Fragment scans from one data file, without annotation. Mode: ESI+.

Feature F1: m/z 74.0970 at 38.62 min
mz_array = [41.9583,42.0345,44.0496,44.5145,46.0657,46.1343,46.2406,46.9864,47.1891,49.9862,56.9346,57.9333,57.9541,61.9798,74.0963];
intensity_array = [7,27,20,3,100,1,3,2,2,4,17,9,1,1,31];

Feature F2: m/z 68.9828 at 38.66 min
mz_array = [41.0390,42.0336,65.9656];
intensity_array = [91,100,80];

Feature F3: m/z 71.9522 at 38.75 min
mz_array = [40.0568,40.2751,42.0338,44.0515,45.2140,55.9345,55.9575,56.0489,56.1238,56.9639,57.0569,71.9518];
intensity_array = [1,2,4,1,1,6,18,7,1,3,9,100];

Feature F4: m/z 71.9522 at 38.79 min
mz_array = [42.0332,44.0494,55.0191,55.0520,55.9349,55.9571,56.0506,57.0578,71.9520];
intensity_array = [12,5,7,3,13,18,5,13,100];

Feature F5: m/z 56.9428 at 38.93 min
mz_array = [42.0342,56.9424];
intensity_array = [5,100];

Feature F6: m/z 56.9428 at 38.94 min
mz_array = [55.9348,55.9962,56.0494,56.9424,56.9648,57.0541];
intensity_array = [100,1,14,30,8,1];

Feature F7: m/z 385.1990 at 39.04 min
mz_array = [103.9496,137.1335,151.1095,159.1127,236.7574,249.8099,264.0800,269.0130,278.8110,279.1190,281.0877,281.8000,284.1870,295.0204,337.7737,364.9102,367.0039,385.1998];
intensity_array = [9,16,14,9,9,9,12,10,8,12,21,13,8,10,16,10,9,100];

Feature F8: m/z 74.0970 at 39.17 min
mz_array = [41.9576,42.0335,44.0498,44.2468,45.0575,46.0657,46.0915,56.9348,57.3468,57.9350,74.0962];
intensity_array = [3,15,39,3,13,100,4,22,1,12,30];

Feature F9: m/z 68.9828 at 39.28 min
mz_array = [40.9884,41.0402,41.0666,42.0342];
intensity_array = [12,100,3,36];

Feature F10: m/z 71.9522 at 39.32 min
mz_array = [44.0496,53.9383,55.0543,55.9348,55.9579,56.0497,57.0569,71.9520];
intensity_array = [3,6,6,11,6,8,4,100];

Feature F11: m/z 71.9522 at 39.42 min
mz_array = [42.0329,44.0105,44.0501,53.0374,53.9391,55.0560,55.9340,55.9570,57.0566,71.9517];
intensity_array = [2,1,5,2,2,6,4,16,25,100];

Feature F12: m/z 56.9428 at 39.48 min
mz_array = [55.9348,56.0501,56.9424,56.9645,57.0527];
intensity_array = [100,17,28,13,3];

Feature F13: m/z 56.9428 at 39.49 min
mz_array = [42.0354,56.9425];
intensity_array = [8,100];

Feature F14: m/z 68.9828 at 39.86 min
mz_array = [42.0335,42.1436,42.2497,42.3083,49.9953];
intensity_array = [100,9,39,9,57];

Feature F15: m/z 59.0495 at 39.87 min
mz_array = [41.0381,42.0347,43.0170,43.0406,43.0807,44.0254,44.0501,44.3777,56.0495,56.0748];
intensity_array = [4,76,9,50,5,100,38,7,21,2];

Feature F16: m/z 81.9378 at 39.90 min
mz_array = [52.0256,53.0369,55.0557,55.0813,67.0413,78.9407];
intensity_array = [76,52,100,7,50,16];

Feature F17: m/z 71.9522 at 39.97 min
mz_array = [42.0351,42.0592,44.0484,53.0401,55.0381,55.9348,55.9574,56.0491,57.0574,71.9524];
intensity_array = [22,1,1,4,6,6,18,2,12,100];

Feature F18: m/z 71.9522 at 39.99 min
mz_array = [40.0546,41.0386,53.0311,55.0546,55.9344,55.9569,56.0495,57.0566,71.9520];
intensity_array = [2,1,3,5,19,8,14,3,100];

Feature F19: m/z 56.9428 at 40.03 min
mz_array = [54.9377,56.9426];
intensity_array = [2,100];

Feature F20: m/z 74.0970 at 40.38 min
mz_array = [41.9583,42.0310,44.0498,44.2203,46.0656,46.0977,55.9338,56.9341,57.9362,74.0966];
intensity_array = [4,5,18,2,100,2,3,8,8,44];

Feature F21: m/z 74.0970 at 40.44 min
mz_array = [41.9581,42.0337,44.0498,45.0578,46.0658,46.0952,46.4824,56.9350,66.6824,66.9658,74.0976];
intensity_array = [2,18,14,16,100,2,2,17,2,1,15];

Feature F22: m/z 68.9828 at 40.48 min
mz_array = [40.4946,40.7307,41.0395,41.0597,42.0329,65.9633];
intensity_array = [58,17,100,10,44,65];

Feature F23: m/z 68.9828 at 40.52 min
mz_array = [40.4935,41.0015,41.0381,55.9345];
intensity_array = [33,51,100,29];

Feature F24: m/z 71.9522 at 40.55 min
mz_array = [42.0344,44.0502,55.0542,55.9337,55.9560,56.0508,56.3036,56.9653,57.0583,70.0641,71.9517];
intensity_array = [4,13,16,1,8,1,1,3,9,4,100];

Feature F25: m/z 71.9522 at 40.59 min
mz_array = [40.0611,42.0327,44.0485,44.0689,53.0382,55.9349,55.9571,56.0491,57.0587,71.9516];
intensity_array = [1,2,7,1,2,7,20,5,14,100];

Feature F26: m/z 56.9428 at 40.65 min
mz_array = [55.9350,56.0503,56.9423,56.9644,57.0536];
intensity_array = [100,16,28,5,3];

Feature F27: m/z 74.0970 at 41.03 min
mz_array = [41.9570,42.0338,44.0504,44.0743,44.2482,45.0574,46.0653,49.9893,56.9349,59.0370,74.0957];
intensity_array = [5,17,43,1,2,6,100,4,3,3,26];

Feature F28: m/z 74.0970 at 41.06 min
mz_array = [41.7379,43.0784,44.0499,44.1742,45.0576,46.0658,46.2220,49.9873,56.9338,62.3717,74.0966];
intensity_array = [2,8,100,4,14,90,3,7,15,6,29];

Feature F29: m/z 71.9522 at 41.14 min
mz_array = [43.0540,44.0128,44.0500,55.0543,55.0783,55.9349,55.9574,56.0493,56.1916,57.0580,71.9521];
intensity_array = [2,5,5,12,1,6,16,5,1,16,100];

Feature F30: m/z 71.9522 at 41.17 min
mz_array = [40.2219,42.0344,43.9516,44.0502,44.0568,53.0384,55.0557,55.9340,55.9578,56.0489,57.0574,71.9522];
intensity_array = [1,30,7,19,16,3,11,31,6,4,18,100];

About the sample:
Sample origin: Homo sapiens
Acquired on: 6545 Q-TOF LC/MS
Dose: 05 uL injection
Project: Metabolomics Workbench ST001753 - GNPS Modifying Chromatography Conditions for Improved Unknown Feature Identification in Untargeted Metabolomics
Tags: GNPS
MassIVE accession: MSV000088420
